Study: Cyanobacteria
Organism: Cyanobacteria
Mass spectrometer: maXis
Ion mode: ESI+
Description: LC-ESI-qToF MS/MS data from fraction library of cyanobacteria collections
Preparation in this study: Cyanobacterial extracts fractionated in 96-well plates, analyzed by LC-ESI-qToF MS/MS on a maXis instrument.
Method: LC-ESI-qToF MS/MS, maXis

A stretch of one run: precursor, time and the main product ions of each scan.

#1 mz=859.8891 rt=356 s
"Ion m/z","Abundance [%]"
"102.049","76"
"247.115","83"
"312.885","66"
"324.107","60"
"370.042","62"
"371.157","71"
"431.962","67"
"468.876","62"
"494.368","66"
"498.278","74"
"502.123","69"
"558.460","69"
"579.970","64"
"586.486","86"
"596.815","64"
"625.801","86"
"636.765","72"
"693.668","83"
"726.788","72"
"727.501","93"
"736.924","100"
"738.372","71"
"751.641","83"
"773.409","78"
"776.674","60"
"779.877","71"
"783.337","90"
"788.469","74"
"817.535","69"
"836.108","64"
"851.419","69"
"855.593","62"
"856.606","86"
"857.270","60"
"857.503","66"
"857.614","67"

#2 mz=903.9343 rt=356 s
"Ion m/z","Abundance [%]"
"133.087","100"
"226.954","67"
"262.032","81"
"288.908","65"
"353.216","85"
"361.177","74"
"367.215","76"
"433.182","74"
"440.139","72"
"452.341","96"
"642.320","98"
"659.182","67"
"689.121","74"
"696.023","76"
"706.102","69"
"730.914","78"
"771.481","70"
"772.487","69"
"780.249","81"
"812.729","74"
"827.574","69"
"830.387","78"
"850.397","78"
"857.829","74"
"902.085","87"

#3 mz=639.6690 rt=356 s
"Ion m/z","Abundance [%]"
"156.985","34"
"158.958","34"
"186.085","37"
"199.084","36"
"200.110","34"
"214.111","35"
"227.976","48"
"229.050","34"
"229.122","30"
"242.963","35"
"271.147","39"
"288.144","37"
"301.157","41"
"315.223","41"
"348.965","37"
"371.163","68"
"391.197","36"
"409.785","34"
"415.054","30"
"416.860","39"
"438.666","31"
"463.774","40"
"491.170","53"
"507.125","34"
"507.201","31"
"517.832","44"
"518.335","33"
"522.821","31"
"540.281","33"
"569.105","52"
"572.847","44"
"583.127","33"
"595.120","34"
"630.508","36"
"637.388","100"
"637.467","34"

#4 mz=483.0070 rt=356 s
"Ion m/z","Abundance [%]"
"89.953","49"
"119.085","57"
"152.070","47"
"177.110","87"
"184.114","52"
"218.097","56"
"227.123","41"
"271.147","41"
"276.145","43"
"276.880","43"
"281.111","42"
"311.198","44"
"311.693","71"
"333.967","46"
"336.182","41"
"363.734","46"
"371.156","62"
"372.156","42"
"375.207","43"
"389.236","43"
"399.009","41"
"399.474","43"
"401.166","41"
"408.750","50"
"411.229","90"
"412.242","59"
"419.236","49"
"422.216","47"
"428.235","48"
"442.213","45"
"449.282","41"
"474.319","53"
"474.800","100"
"481.197","40"

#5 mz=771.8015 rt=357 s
"Ion m/z","Abundance [%]"
"106.947","58"
"201.108","59"
"223.060","59"
"269.961","71"
"308.970","58"
"353.152","65"
"366.917","100"
"386.743","84"
"411.131","83"
"425.128","57"
"473.338","77"
"482.088","67"
"564.146","58"
"607.126","55"
"607.405","57"
"617.327","57"
"617.837","62"
"618.203","61"
"633.064","55"
"637.332","65"
"643.132","59"
"663.117","70"
"666.765","65"
"669.064","59"
"671.068","65"
"673.410","80"
"676.119","61"
"688.254","75"
"690.778","62"
"702.711","74"
"714.390","61"
"730.075","65"
"750.463","61"
"764.912","61"
"768.545","67"
"769.462","57"

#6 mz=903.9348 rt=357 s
"Ion m/z","Abundance [%]"
"218.069","73"
"223.149","100"
"226.951","64"
"279.905","68"
"288.921","91"
"291.226","86"
"329.152","64"
"373.226","66"
"383.182","75"
"418.890","75"
"448.262","64"
"451.297","66"
"515.329","95"
"541.901","100"
"560.861","66"
"580.828","70"
"589.777","71"
"636.885","84"
"643.112","64"
"709.723","84"
"713.715","70"
"765.749","64"
"781.200","80"
"787.349","73"
"787.787","77"
"792.514","75"
"796.822","89"
"811.266","68"
"818.725","64"
"819.801","71"
"831.878","80"
"838.855","87"
"842.513","62"
"877.647","70"
"900.588","71"
"901.609","71"

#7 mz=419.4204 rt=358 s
"Ion m/z","Abundance [%]"
"119.091","36"
"121.063","45"
"124.076","41"
"177.111","53"
"193.113","53"
"211.114","53"
"222.906","42"
"229.107","47"
"300.919","43"
"301.150","36"
"307.140","42"
"310.942","38"
"313.199","45"
"351.341","41"
"365.162","49"
"386.215","51"
"414.463","60"
"416.763","58"
"417.181","40"
"417.246","100"
"419.419","48"

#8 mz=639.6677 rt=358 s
"Ion m/z","Abundance [%]"
"158.963","28"
"218.081","30"
"226.950","27"
"237.167","27"
"287.145","56"
"371.160","47"
"372.168","30"
"402.786","37"
"405.005","26"
"455.156","37"
"463.283","55"
"477.451","28"
"491.655","27"
"494.426","26"
"501.299","42"
"505.907","35"
"507.138","40"
"529.013","37"
"546.822","42"
"553.297","30"
"555.328","37"
"558.921","30"
"565.087","27"
"567.293","27"
"581.908","27"
"587.325","26"
"588.333","47"
"596.139","27"
"613.733","36"
"624.398","28"
"636.473","26"
"637.391","100"
"637.885","27"

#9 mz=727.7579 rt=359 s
"Ion m/z","Abundance [%]"
"133.995","57"
"134.089","48"
"155.061","47"
"158.963","55"
"169.082","68"
"186.088","68"
"222.929","61"
"287.158","63"
"362.919","47"
"376.203","100"
"439.142","46"
"455.125","53"
"463.300","52"
"479.152","68"
"493.793","60"
"520.875","47"
"536.310","46"
"544.196","58"
"584.132","47"
"602.228","51"
"609.388","70"
"612.260","47"
"618.232","49"
"626.777","55"
"641.337","53"
"641.498","59"
"642.759","55"
"655.377","53"
"658.825","47"
"661.796","47"
"670.913","59"
"671.563","48"
"675.182","49"
"678.993","51"
"725.500","49"
"725.817","75"

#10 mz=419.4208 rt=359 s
"Ion m/z","Abundance [%]"
"121.064","47"
"128.948","47"
"133.082","54"
"147.086","91"
"149.026","52"
"165.082","43"
"177.115","100"
"184.106","51"
"190.926","55"
"193.976","46"
"199.132","58"
"200.102","51"
"205.120","41"
"221.136","52"
"223.143","57"
"227.126","49"
"229.107","49"
"274.133","64"
"277.085","52"
"291.233","44"
"292.143","49"
"299.195","40"
"347.910","52"
"350.895","43"
"352.931","48"
"359.077","41"
"361.865","44"
"379.278","40"
"391.170","44"
"416.232","42"
"416.743","63"
"417.055","44"
"417.243","44"
"417.738","44"

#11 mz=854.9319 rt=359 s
"Ion m/z","Abundance [%]"
"107.046","35"
"133.084","44"
"147.075","36"
"147.990","41"
"177.110","100"
"245.186","42"
"246.193","45"
"247.205","87"
"291.234","56"
"293.056","37"
"331.177","36"
"394.882","40"
"439.153","45"
"447.294","35"
"528.844","32"
"551.279","35"
"630.034","34"
"659.755","33"
"661.386","34"
"695.125","42"
"696.495","40"
"718.843","33"
"719.337","23"
"780.043","34"
"802.449","44"
"826.464","38"
"829.977","25"
"837.554","25"

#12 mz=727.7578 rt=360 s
"Ion m/z","Abundance [%]"
"133.087","68"
"186.077","68"
"200.104","67"
"210.764","48"
"226.951","59"
"229.110","57"
"246.109","51"
"248.296","59"
"260.113","48"
"264.276","63"
"271.152","60"
"305.158","60"
"315.187","55"
"330.901","56"
"331.171","100"
"396.116","51"
"420.679","48"
"427.489","65"
"463.252","65"
"487.314","63"
"551.344","57"
"555.646","57"
"564.826","49"
"581.724","53"
"601.134","52"
"632.423","61"
"642.329","48"
"662.384","53"
"676.676","57"
"681.291","60"
"683.094","60"
"685.749","72"
"707.487","51"
"723.507","56"
"724.294","55"
"725.859","57"

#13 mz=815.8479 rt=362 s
"Ion m/z","Abundance [%]"
"812.559","100"

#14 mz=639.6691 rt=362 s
"Ion m/z","Abundance [%]"
"104.053","43"
"157.082","32"
"186.084","44"
"199.089","100"
"200.110","43"
"201.130","36"
"206.081","34"
"220.928","34"
"226.947","37"
"228.141","34"
"232.116","32"
"243.121","56"
"244.149","34"
"262.100","34"
"271.152","39"
"274.135","33"
"288.921","36"
"301.170","37"
"315.177","37"
"323.061","34"
"347.167","56"
"367.180","34"
"442.223","34"
"455.176","34"
"463.775","37"
"476.498","36"
"513.286","46"
"513.791","36"
"540.192","46"
"540.802","36"
"551.549","55"
"553.111","46"
"563.724","34"
"573.827","38"
"582.329","41"
"637.326","46"

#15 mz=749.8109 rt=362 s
"Ion m/z","Abundance [%]"
"133.084","82"
"150.091","26"
"165.092","27"
"175.097","38"
"177.109","100"
"209.121","24"
"221.168","26"
"226.952","23"
"235.090","27"
"239.144","22"
"247.202","94"
"248.201","30"
"255.105","29"
"255.155","23"
"265.163","26"
"291.231","92"
"300.183","26"
"309.192","23"
"310.194","30"
"318.247","24"
"330.861","24"
"335.257","25"
"362.274","25"
"373.160","29"
"379.279","28"
"394.276","22"
"397.233","28"
"467.347","25"
"467.390","26"
"473.276","24"
"485.313","23"
"532.321","26"
"556.777","27"
"620.732","27"
"659.048","33"
"684.440","25"

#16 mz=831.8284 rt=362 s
"Ion m/z","Abundance [%]"
"175.082","84"
"226.947","82"
"235.133","61"
"247.209","58"
"270.029","58"
"288.921","58"
"291.232","77"
"366.078","69"
"367.141","58"
"371.167","82"
"373.917","79"
"397.249","68"
"400.862","82"
"428.844","66"
"432.271","56"
"453.734","84"
"481.379","73"
"583.770","63"
"589.051","58"
"628.849","58"
"668.147","56"
"679.666","61"
"693.739","69"
"696.656","56"
"703.770","60"
"719.370","74"
"766.055","69"
"771.484","95"
"787.438","100"
"788.470","63"
"793.033","66"
"816.413","61"
"823.530","61"
"828.513","68"

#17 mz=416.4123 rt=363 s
"Ion m/z","Abundance [%]"
"127.149","66"
"139.070","55"
"177.110","47"
"183.076","66"
"188.063","58"
"199.089","51"
"209.118","59"
"214.114","59"
"246.118","62"
"247.205","50"
"250.114","56"
"251.087","52"
"254.070","48"
"255.152","47"
"259.090","47"
"277.088","63"
"287.148","52"
"291.232","100"
"319.192","56"
"323.343","63"
"324.135","62"
"332.173","47"
"349.184","66"
"355.736","54"
"357.197","52"
"362.027","58"
"377.145","50"
"391.193","48"
"408.669","67"

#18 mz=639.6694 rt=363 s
"Ion m/z","Abundance [%]"
"114.847","59"
"155.063","59"
"170.957","48"
"186.084","49"
"213.110","61"
"215.089","49"
"216.110","55"
"223.143","51"
"227.121","47"
"230.002","54"
"230.107","49"
"243.124","47"
"247.199","66"
"256.935","49"
"259.112","100"
"287.148","54"
"288.146","54"
"314.259","51"
"331.169","61"
"347.164","49"
"350.896","47"
"371.167","48"
"379.331","49"
"420.319","59"
"440.789","71"
"441.015","48"
"441.274","98"
"496.315","49"
"513.263","88"
"516.790","55"
"553.286","61"
"557.575","71"
"587.318","52"
"615.132","48"
"625.386","53"
"638.124","49"

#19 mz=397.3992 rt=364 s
"Ion m/z","Abundance [%]"
"109.097","17"
"165.087","19"
"177.116","19"
"192.938","19"
"199.069","19"
"213.131","19"
"215.087","19"
"231.132","22"
"261.012","18"
"266.908","23"
"267.175","17"
"267.982","20"
"271.063","19"
"277.091","21"
"286.201","17"
"286.309","24"
"299.156","17"
"309.193","19"
"321.239","18"
"334.188","20"
"338.916","22"
"372.717","21"
"394.233","34"
"394.725","100"
"394.772","25"
"395.131","17"
"395.180","18"
"395.226","17"
"395.731","24"

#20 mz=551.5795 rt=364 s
"Ion m/z","Abundance [%]"
"156.068","54"
"170.100","69"
"171.061","54"
"171.085","60"
"178.067","49"
"188.063","51"
"214.912","58"
"222.110","78"
"227.084","71"
"235.127","50"
"259.134","58"
"271.161","51"
"275.114","60"
"282.125","69"
"287.144","58"
"288.900","69"
"296.865","57"
"319.103","71"
"348.860","64"
"427.217","50"
"434.176","51"
"455.273","69"
"464.357","94"
"465.239","51"
"479.260","49"
"488.759","72"
"491.852","56"
"492.837","97"
"498.277","56"
"509.254","51"
"512.290","49"
"512.335","56"
"523.256","53"
"536.519","54"
"538.366","76"
"549.340","100"

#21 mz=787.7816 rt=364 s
"Ion m/z","Abundance [%]"
"84.059","48"
"131.069","46"
"133.087","54"
"155.103","41"
"177.112","63"
"216.927","45"
"223.155","44"
"226.949","40"
"247.204","42"
"265.159","52"
"291.230","65"
"371.157","34"
"372.161","52"
"397.201","42"
"397.237","47"
"416.879","39"
"423.301","40"
"441.742","59"
"448.902","49"
"574.804","41"
"576.791","43"
"583.097","39"
"625.162","48"
"637.159","44"
"642.757","41"
"667.421","62"
"670.808","38"
"686.921","38"
"719.342","48"
"731.342","53"
"736.285","56"
"743.418","100"
"755.441","45"
"758.041","44"
"785.474","28"

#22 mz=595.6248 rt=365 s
"Ion m/z","Abundance [%]"
"142.064","50"
"171.059","59"
"186.085","63"
"199.089","58"
"199.182","58"
"215.082","50"
"218.919","69"
"230.119","56"
"245.136","54"
"276.929","56"
"287.144","72"
"290.899","65"
"313.261","70"
"331.125","73"
"331.167","91"
"339.286","100"
"371.162","83"
"383.150","50"
"385.210","67"
"407.865","59"
"425.221","54"
"469.242","51"
"470.048","60"
"470.248","63"
"475.551","51"
"498.921","68"
"509.274","59"
"518.271","51"
"522.219","68"
"529.818","60"
"566.110","67"
"568.055","55"
"577.279","65"
"582.396","58"
"592.505","69"
"593.366","53"

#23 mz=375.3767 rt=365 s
"Ion m/z","Abundance [%]"
"47.914","18"
"121.060","26"
"133.082","22"
"142.064","18"
"166.982","22"
"218.074","19"
"220.934","22"
"259.109","22"
"263.125","21"
"276.886","19"
"289.026","18"
"313.163","24"
"313.230","30"
"321.164","21"
"322.121","19"
"333.036","28"
"340.651","24"
"342.173","18"
"352.131","23"
"353.166","32"
"372.219","26"
"372.718","100"
"373.157","17"
"373.217","17"
"373.720","19"

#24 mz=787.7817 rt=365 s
"Ion m/z","Abundance [%]"
"127.154","57"
"216.924","59"
"226.943","35"
"228.953","69"
"297.167","59"
"302.120","50"
"353.207","100"
"357.160","54"
"371.158","91"
"380.833","49"
"396.207","57"
"405.293","47"
"450.214","74"
"460.272","51"
"468.147","50"
"577.652","57"
"650.753","54"
"651.388","49"
"675.398","70"
"686.406","62"
"695.008","65"
"697.439","59"
"702.351","47"
"726.566","50"
"735.324","55"
"741.472","47"
"743.422","97"
"745.069","64"
"769.461","49"
"772.502","47"
"783.474","64"
"784.468","46"

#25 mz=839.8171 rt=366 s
"Ion m/z","Abundance [%]"
"119.050","8"
"133.082","16"
"135.001","8"
"167.105","8"
"220.937","8"
"226.950","12"
"247.203","8"
"247.227","7"
"251.018","7"
"263.148","8"
"276.125","9"
"325.199","7"
"338.264","7"
"353.226","8"
"405.229","7"
"431.192","7"
"441.262","7"
"451.841","7"
"469.341","8"
"568.938","7"
"594.808","7"
"624.690","9"
"705.096","8"
"722.351","10"
"732.774","7"
"736.717","7"
"750.690","9"
"760.344","7"
"770.878","8"
"771.483","100"
"772.492","49"
"773.487","24"
"789.451","7"
"836.474","7"
"837.571","8"
"837.620","9"

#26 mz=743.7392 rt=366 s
"Ion m/z","Abundance [%]"
"133.983","63"
"165.092","63"
"211.122","59"
"216.921","51"
"221.141","47"
"226.949","53"
"247.205","100"
"248.195","57"
"285.145","61"
"301.180","68"
"303.131","47"
"335.254","74"
"400.914","54"
"416.238","66"
"418.152","66"
"424.983","53"
"441.073","59"
"563.729","51"
"570.871","73"
"579.059","72"
"602.813","57"
"633.248","63"
"642.929","66"
"654.352","49"
"655.378","36"
"660.904","54"
"679.033","49"
"682.013","65"
"699.388","43"
"700.414","61"
"701.676","49"
"740.448","41"

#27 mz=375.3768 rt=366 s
"Ion m/z","Abundance [%]"
"121.067","37"
"155.066","33"
"165.106","29"
"190.033","40"
"193.071","29"
"195.058","51"
"207.094","30"
"232.095","37"
"243.124","28"
"259.106","28"
"271.155","30"
"272.152","33"
"281.090","26"
"288.917","35"
"314.095","23"
"321.054","28"
"328.935","35"
"330.966","27"
"356.897","42"
"360.182","32"
"362.971","43"
"372.223","25"
"372.719","68"
"373.160","56"
"373.220","100"
"373.731","34"

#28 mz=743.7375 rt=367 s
"Ion m/z","Abundance [%]"
"126.963","69"
"158.963","100"
"175.098","100"
"177.111","67"
"191.146","93"
"278.166","95"
"291.226","89"
"325.189","76"
"353.091","75"
"371.160","69"
"394.233","69"
"410.852","69"
"479.295","76"
"497.904","91"
"507.137","67"
"509.946","73"
"515.100","67"
"523.288","84"
"566.880","82"
"578.795","64"
"600.855","89"
"606.845","75"
"612.377","64"
"613.826","75"
"653.711","67"
"676.050","65"
"694.830","82"
"700.395","55"
"701.386","71"
"705.392","73"
"711.355","73"
"733.497","64"
"739.459","58"
"740.460","67"
"741.364","64"
"741.467","95"

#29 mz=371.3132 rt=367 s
"Ion m/z","Abundance [%]"
"120.042","56"
"121.095","53"
"133.043","38"
"145.018","100"
"145.947","50"
"146.052","44"
"151.048","53"
"155.066","43"
"168.082","38"
"183.076","43"
"188.093","56"
"189.040","45"
"223.197","64"
"225.064","31"
"233.070","42"
"243.118","42"
"246.102","39"
"250.058","38"
"251.160","39"
"277.095","36"
"281.077","45"
"288.110","36"
"299.925","47"
"313.163","41"
"316.121","41"
"321.118","42"
"328.193","37"
"335.288","36"
"350.192","53"
"354.907","47"
"366.155","36"
"369.201","41"
"369.261","55"

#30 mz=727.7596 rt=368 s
"Ion m/z","Abundance [%]"
"727.462","100"

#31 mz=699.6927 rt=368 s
"Ion m/z","Abundance [%]"
"133.087","60"
"135.114","64"
"158.963","57"
"216.924","64"
"217.079","61"
"233.067","67"
"245.039","82"
"247.209","63"
"259.090","61"
"270.982","73"
"277.095","78"
"278.093","73"
"291.229","61"
"308.043","58"
"348.151","58"
"350.200","57"
"362.922","61"
"372.975","70"
"375.254","66"
"397.253","55"
"424.901","57"
"456.145","58"
"481.808","57"
"485.300","60"
"498.855","61"
"527.137","61"
"563.087","100"
"583.184","99"
"584.372","61"
"611.334","58"
"612.373","57"
"614.793","72"
"632.843","78"
"655.335","60"
"655.376","96"
"696.431","94"

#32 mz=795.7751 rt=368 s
"Ion m/z","Abundance [%]"
"133.083","9"
"134.087","8"
"145.020","7"
"147.074","7"
"175.093","8"
"219.128","8"
"221.150","7"
"226.946","14"
"243.947","10"
"245.145","7"
"247.202","13"
"264.185","10"
"291.230","13"
"292.228","12"
"309.183","8"
"335.255","8"
"342.877","7"
"349.184","9"
"354.217","9"
"424.906","8"
"498.913","8"
"556.378","9"
"599.413","7"
"603.727","8"
"621.477","8"
"664.531","8"
"677.396","7"
"693.808","8"
"718.938","8"
"727.458","100"
"728.467","34"
"729.463","22"
"743.848","9"
"749.481","8"
"792.922","9"
"793.527","19"

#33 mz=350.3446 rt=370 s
"Ion m/z","Abundance [%]"
"109.106","41"
"130.047","100"
"131.088","30"
"138.042","32"
"174.076","40"
"189.042","45"
"196.085","37"
"204.087","29"
"209.052","33"
"218.095","44"
"221.162","39"
"227.108","32"
"233.075","49"
"237.878","40"
"243.907","42"
"250.937","34"
"264.082","51"
"273.181","33"
"277.095","33"
"277.983","35"
"282.913","40"
"284.225","26"
"294.686","35"
"296.914","40"
"308.906","29"
"329.210","48"
"335.117","28"
"347.276","32"
"348.329","30"

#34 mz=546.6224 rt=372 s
"Ion m/z","Abundance [%]"
"89.061","24"
"121.071","29"
"127.032","26"
"140.079","26"
"156.076","27"
"165.087","26"
"185.071","24"
"186.087","26"
"199.095","21"
"215.090","23"
"238.191","28"
"247.212","34"
"262.815","22"
"291.239","32"
"297.170","21"
"303.150","27"
"315.173","21"
"331.180","24"
"335.256","42"
"353.829","23"
"355.076","27"
"374.137","29"
"403.234","33"
"419.256","24"
"425.217","35"
"447.815","31"
"448.822","21"
"449.189","21"
"463.827","23"
"466.741","24"
"483.124","22"
"494.235","22"
"529.368","100"
"530.379","41"
"531.369","37"
"541.057","23"

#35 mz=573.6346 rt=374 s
"Ion m/z","Abundance [%]"
"121.064","11"
"131.069","22"
"133.084","100"
"135.077","10"
"147.079","26"
"163.112","9"
"165.090","29"
"175.093","8"
"177.111","93"
"178.109","11"
"209.117","31"
"211.134","9"
"221.136","32"
"222.143","9"
"235.130","11"
"247.203","21"
"253.143","18"
"255.157","9"
"265.164","21"
"273.218","13"
"288.919","8"
"291.230","76"
"292.232","26"
"315.182","14"
"317.246","10"
"328.205","10"
"335.257","42"
"341.195","10"
"359.200","19"
"361.275","10"
"447.259","97"
"448.263","24"
"485.340","9"
"486.343","10"
"529.371","17"
"530.382","13"

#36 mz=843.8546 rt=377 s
"Ion m/z","Abundance [%]"
"220.931","64"
"226.944","59"
"272.115","59"
"344.270","56"
"408.906","72"
"488.874","69"
"509.932","55"
"518.225","58"
"577.689","69"
"601.445","59"
"639.411","56"
"667.179","55"
"756.649","70"
"771.091","72"
"771.491","59"
"772.481","100"
"783.496","64"
"798.635","83"
"816.139","61"
"837.774","58"
"838.708","56"
"841.364","52"

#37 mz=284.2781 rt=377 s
"Ion m/z","Abundance [%]"
"116.027","58"
"131.927","47"
"133.054","57"
"145.022","66"
"147.078","41"
"151.112","46"
"174.070","100"
"185.041","58"
"189.039","62"
"195.119","40"
"198.895","38"
"206.110","41"
"217.035","41"
"220.133","52"
"221.088","56"
"222.906","40"
"227.138","42"
"233.065","88"
"245.905","40"
"247.236","46"
"251.080","35"
"259.080","48"
"277.171","47"

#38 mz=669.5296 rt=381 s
"Ion m/z","Abundance [%]"
"272.112","11"
"288.920","16"
"373.167","13"
"392.890","14"
"397.202","11"
"398.929","10"
"440.894","13"
"505.214","19"
"516.352","12"
"534.221","11"
"537.219","11"
"539.224","22"
"540.225","17"
"551.222","14"
"553.244","49"
"554.247","56"
"555.235","20"
"565.249","10"
"567.222","45"
"568.227","28"
"572.422","11"
"582.247","100"
"583.252","51"
"584.251","20"
"585.253","24"
"591.749","13"
"594.201","16"
"595.212","16"
"608.234","12"
"609.239","11"
"637.210","10"
"646.759","11"
"666.227","13"
"666.425","12"
"667.237","40"
"667.382","11"

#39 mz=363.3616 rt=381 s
"Ion m/z","Abundance [%]"
"186.922","83"
"226.948","85"
"242.953","65"
"252.939","58"
"315.937","60"
"317.066","100"
"318.062","92"
"325.128","77"
"339.290","88"
"347.880","75"
"361.243","58"

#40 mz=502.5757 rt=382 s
"Ion m/z","Abundance [%]"
"171.064","31"
"191.038","31"
"212.826","39"
"243.126","48"
"259.125","31"
"271.256","39"
"277.075","46"
"287.323","31"
"322.818","36"
"359.214","39"
"361.206","38"
"371.165","25"
"377.284","42"
"402.961","33"
"415.167","34"
"421.214","37"
"422.215","39"
"423.037","41"
"456.212","32"
"465.263","38"
"470.779","43"
"485.347","100"
"486.339","31"
"486.369","44"
"487.313","34"
"499.268","43"
"500.391","31"
